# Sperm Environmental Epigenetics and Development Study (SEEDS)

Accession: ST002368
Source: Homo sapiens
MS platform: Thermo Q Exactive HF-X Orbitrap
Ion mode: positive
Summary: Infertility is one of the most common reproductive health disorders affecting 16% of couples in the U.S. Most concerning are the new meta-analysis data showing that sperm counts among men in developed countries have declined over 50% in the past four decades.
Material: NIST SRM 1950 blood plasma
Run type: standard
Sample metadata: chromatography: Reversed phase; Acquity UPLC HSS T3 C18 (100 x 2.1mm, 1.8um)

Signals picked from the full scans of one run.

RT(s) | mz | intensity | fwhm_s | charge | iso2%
1001 | 140.0683 | 1.8e6 | 94 | - | -
1001 | 435.3442 | 1.7e6 | 6 | - | -
1001 | 577.4828 | 1.7e6 | 4 | - | -
1001 | 515.3709 | 1.3e6 | 9 | - | -
1001 | 433.3673 | 1.3e6 | 10 | - | -
1001 | 165.0887 | 1.2e6 | 76 | - | -
1001 | 431.3518 | 1.0e6 | 7 | - | -
1001 | 451.3778 | 6.7e5 | 13 | - | -
1001 | 589.4443 | 6.2e5 | 13 | - | -
1001 | 83.0856 | 6.1e5 | 13 | - | -
1001 | 391.3570 | 5.2e5 | 12 | - | -
1001 | 105.0699 | 4.9e5 | 27 | - | -
1001 | 327.0079 | 3.3e5 | 24 | - | -
1002 | 462.2372 | 4.1e6 | 9 | - | -
1002 | 439.2560 | 2.0e6 | 7 | - | -
1002 | 74.0682 | 8.6e5 | 135 | - | -
1002 | 425.2144 | 7.1e5 | 135 | - | -
1002 | 76.0474 | 7.1e5 | 172 | - | -
1002 | 336.1284 | 6.1e5 | 93 | - | -
1002 | 613.4440 | 4.6e5 | 12 | - | -
1005 | 471.3446 | 3.8e6 | 16 | 1 | -
1005 | 591.4603 | 9.5e5 | 15 | - | -
1005 | 120.9946 | 4.7e5 | 16 | - | -
1005 | 162.0599 | 4.3e5 | 42 | - | -
1007 | 517.3867 | 2.0e6 | 12 | 1 | -
1007 | 475.3771 | 7.4e5 | 24 | - | -
1008 | 473.3603 | 2.6e6 | 14 | 1 | -
1008 | 497.3602 | 1.4e6 | 11 | 1 | -
1010 | 167.9880 | 3.4e6 | 14 | - | -
1010 | 122.9851 | 3.4e6 | 11 | - | -
1010 | 337.2711 | 3.0e6 | 9 | - | -
1010 | 166.9806 | 9.9e5 | 11 | - | -
1010 | 152.0703 | 5.8e5 | 14 | - | -
1010 | 181.0384 | 5.0e5 | 69 | - | -
1010 | 129.1024 | 3.0e5 | 8 | - | -
1011 | 251.2005 | 1.4e6 | 20 | - | -
1011 | 593.4772 | 4.3e5 | 8 | - | -
1011 | 302.1443 | 4.1e5 | 16 | - | -
1013 | 617.4755 | 6.4e6 | 12 | 1 | -
1013 | 297.2425 | 6.0e5 | 11 | - | -
1013 | 559.4723 | 5.0e5 | 11 | - | -
1013 | 167.1067 | 3.8e5 | 12 | - | -
1014 | 395.3130 | 2.2e6 | 8 | - | -
1014 | 249.1851 | 7.7e5 | 84 | - | -
1014 | 595.4936 | 7.4e5 | 11 | - | -
1014 | 652.4108 | 6.0e5 | 8 | - | -
1014 | 356.2065 | 4.4e5 | 17 | - | -
1016 | 122.9851 | 4.4e6 | 14 | - | -
1016 | 543.4025 | 1.5e6 | 21 | 1 | -
1016 | 239.0889 | 9.3e5 | 128 | - | -
1016 | 313.1619 | 7.1e5 | 75 | - | -
1016 | 255.1200 | 4.0e5 | 16 | - | -
1016 | 127.0754 | 3.9e5 | 21 | - | -
1016 | 131.1180 | 3.7e5 | 14 | - | -
1017 | 519.4022 | 3.6e6 | 6 | - | -
1017 | 199.1693 | 1.7e6 | 8 | - | -
1017 | 499.3760 | 9.2e5 | 12 | - | -
1017 | 255.1564 | 6.1e5 | 117 | - | -
1017 | 162.9070 | 3.9e5 | 26 | - | -
1017 | 146.1176 | 3.3e5 | 19 | - | -
1019 | 141.0910 | 4.1e5 | 157 | - | -
1021 | 313.2734 | 4.1e6 | 6 | - | -
1021 | 281.2473 | 3.2e6 | 6 | - | -
1021 | 156.0996 | 2.7e6 | 6 | - | -
1021 | 427.2817 | 1.9e6 | 8 | - | -
1021 | 299.2578 | 1.7e6 | 6 | - | -
1021 | 545.4181 | 1.4e6 | 11 | - | -
1021 | 263.2367 | 1.3e6 | 9 | - | -
1021 | 236.0715 | 1.0e6 | 107 | - | -
1021 | 166.9808 | 1.0e6 | 19 | - | -
1021 | 525.3917 | 9.9e5 | 12 | - | -
1021 | 350.9874 | 7.6e5 | 49 | - | -
1021 | 601.4808 | 5.7e5 | 16 | - | -
1021 | 554.4626 | 5.0e5 | 71 | - | -
1021 | 166.9905 | 4.8e5 | 12 | - | -
1021 | 267.0326 | 4.4e5 | 37 | - | -
1022 | 597.4493 | 1.7e6 | 14 | - | -
1022 | 905.7579 | 6.3e5 | 46 | 1 | -
1022 | 241.1044 | 3.8e5 | 8 | - | -
1024 | 645.2921 | 5.5e6 | 6 | 1 | -
1024 | 613.2658 | 4.8e6 | 6 | - | -
1024 | 581.2396 | 4.5e6 | 6 | - | -
1024 | 315.1336 | 3.6e6 | 6 | - | -
1024 | 494.2285 | 2.6e6 | 5 | - | -
1024 | 707.3292 | 8.1e5 | 9 | - | -
1024 | 158.0964 | 3.8e5 | 19 | - | -
1025 | 167.9880 | 5.1e6 | 14 | - | -
1025 | 152.0706 | 2.4e6 | 6 | - | -
1025 | 150.9697 | 5.9e5 | 31 | - | -
1025 | 155.0315 | 5.4e5 | 107 | - | -
1025 | 241.0681 | 4.0e5 | 19 | - | -
1025 | 150.0084 | 4.0e5 | 6 | - | -
1027 | 195.0992 | 1.2e6 | 69 | - | -
1027 | 167.9784 | 8.6e5 | 31 | - | -
1027 | 164.9805 | 5.2e5 | 210 | - | -
1027 | 223.1303 | 5.0e5 | 81 | - | -
1027 | 217.1798 | 4.8e5 | 74 | - | -
1027 | 99.0417 | 3.9e5 | 23 | - | -
1028 | 181.0835 | 9.7e5 | 94 | - | -
1028 | 159.0629 | 4.5e5 | 49 | - | -
1030 | 348.9897 | 1.5e6 | 94 | - | -
1030 | 527.4075 | 7.1e5 | 13 | - | -
1030 | 179.0679 | 6.5e5 | 87 | - | -
1030 | 321.2034 | 3.5e5 | 11 | - | -
1032 | 157.9540 | 2.6e6 | 86 | - | -
1032 | 239.1252 | 7.4e5 | 112 | - | -
1032 | 215.0525 | 6.5e5 | 92 | - | -
1032 | 111.0917 | 5.4e5 | 100 | - | -
1032 | 241.1408 | 4.5e5 | 58 | - | -
1032 | 393.2093 | 3.9e5 | 11 | - | -
1033 | 213.1096 | 1.8e6 | 106 | - | -
1033 | 176.9226 | 1.5e6 | 57 | - | -
1033 | 244.2634 | 1.2e6 | 94 | - | -
1033 | 167.0679 | 8.7e5 | 94 | - | -
1033 | 240.1650 | 7.8e5 | 110 | - | -
1033 | 519.2406 | 7.2e5 | 10 | - | -
1033 | 168.9768 | 6.6e5 | 17 | - | -
1033 | 553.2670 | 5.9e5 | 8 | - | -
1033 | 203.9439 | 5.4e5 | 32 | - | -
1033 | 146.1176 | 4.9e5 | 14 | - | -
1035 | 163.0390 | 4.1e6 | 13 | - | -
1035 | 181.0495 | 4.0e6 | 13 | 1 | -
1035 | 859.6066 | 2.4e6 | 10 | 1 | -
1035 | 521.2408 | 1.1e6 | 10 | - | -
1035 | 599.4651 | 1.1e6 | 19 | - | -
1035 | 110.3224 | 9.3e5 | 10 | - | -
1035 | 522.2379 | 8.4e5 | 10 | - | -
1035 | 457.2711 | 7.4e5 | 10 | - | -
1035 | 464.3734 | 7.2e5 | 8 | - | -
1035 | 237.1460 | 6.7e5 | 113 | - | -
1035 | 492.4050 | 5.6e5 | 8 | - | -
1035 | 110.3236 | 5.2e5 | 6 | - | -
1035 | 573.4490 | 4.4e5 | 8 | - | -
1035 | 84.0444 | 3.4e5 | 8 | - | -
1036 | 122.9851 | 6.4e6 | 17 | - | -
1036 | 149.0234 | 6.0e6 | 13 | 1 | -
1036 | 121.0285 | 5.1e5 | 8 | - | -
1036 | 119.1198 | 3.8e5 | 21 | - | -
1038 | 189.9802 | 2.1e6 | 85 | - | -
1038 | 185.0785 | 1.5e6 | 94 | - | -
1038 | 135.1016 | 4.2e5 | 47 | - | -
1039 | 239.1616 | 5.5e6 | 69 | - | -
1039 | 166.9806 | 1.8e6 | 11 | - | -
1039 | 193.0836 | 1.5e6 | 70 | - | -
1039 | 169.0835 | 1.4e6 | 86 | - | -
1039 | 167.9785 | 1.2e6 | 22 | - | -
1039 | 226.9514 | 1.0e6 | 57 | - | -
1039 | 225.1096 | 1.0e6 | 87 | - | -
1039 | 168.9760 | 7.3e5 | 95 | - | -
1039 | 233.0784 | 5.8e5 | 65 | - | -
1039 | 356.2065 | 4.7e5 | 22 | - | -
1039 | 197.9826 | 4.7e5 | 38 | - | -
1039 | 166.9715 | 4.7e5 | 17 | - | -
1039 | 224.9875 | 4.6e5 | 39 | - | -
1039 | 163.9514 | 4.3e5 | 36 | - | -
1039 | 144.9588 | 4.2e5 | 22 | - | -
1039 | 186.0155 | 3.9e5 | 52 | - | -
1041 | 173.0785 | 9.1e6 | 69 | 1 | -
1041 | 455.3130 | 7.3e6 | 10 | 1 | -
1041 | 316.3208 | 7.0e6 | 94 | 1 | -
1041 | 96.0420 | 6.0e6 | 88 | - | -
1041 | 217.1046 | 4.9e6 | 69 | - | -
1041 | 90.9767 | 4.0e6 | 65 | - | -
1041 | 877.7265 | 3.3e6 | 27 | 1 | 19
1041 | 335.1251 | 2.7e6 | 93 | - | -
1041 | 261.1307 | 2.3e6 | 89 | - | -
1041 | 215.1253 | 2.3e6 | 69 | - | -
1041 | 145.1336 | 2.0e6 | 68 | - | -
1041 | 568.4277 | 1.7e6 | 6 | - | -
1041 | 113.1074 | 1.7e6 | 58 | - | -
1041 | 201.1097 | 1.6e6 | 69 | - | -
1041 | 199.0941 | 1.5e6 | 94 | - | -
1041 | 342.3364 | 1.2e6 | 38 | - | -
1041 | 305.1568 | 1.2e6 | 68 | - | -
1041 | 201.0733 | 1.1e6 | 72 | - | -
1041 | 209.0784 | 9.1e5 | 125 | - | -
1041 | 433.3310 | 8.6e5 | 8 | - | -
1041 | 199.0577 | 8.6e5 | 86 | - | -
1041 | 370.3678 | 8.0e5 | 39 | - | -
1041 | 237.1096 | 6.7e5 | 112 | - | -
1041 | 229.1409 | 6.6e5 | 82 | - | -
1041 | 215.0890 | 6.5e5 | 106 | - | -
1041 | 220.0140 | 5.7e5 | 83 | - | -
1041 | 251.0423 | 5.2e5 | 100 | - | -
1041 | 267.0325 | 5.1e5 | 51 | - | -
1041 | 150.1126 | 5.1e5 | 75 | - | -
1041 | 261.1095 | 4.5e5 | 28 | - | -
1041 | 192.9753 | 4.5e5 | 30 | - | -
1041 | 255.1200 | 4.2e5 | 18 | - | -
1043 | 153.0887 | 3.1e6 | 58 | - | -
1043 | 183.0992 | 1.5e6 | 69 | - | -
1043 | 857.7577 | 9.3e5 | 52 | 1 | -
1043 | 180.1359 | 6.6e5 | 104 | - | -
1043 | 133.0026 | 6.4e5 | 85 | - | -
1043 | 187.0578 | 5.8e5 | 77 | - | -
1043 | 167.1046 | 5.2e5 | 103 | - | -
1043 | 303.1929 | 4.8e5 | 30 | - | -
1043 | 103.0947 | 4.6e5 | 86 | - | -
1043 | 104.0707 | 4.6e5 | 27 | - | -
1043 | 141.0311 | 4.5e5 | 29 | - | -
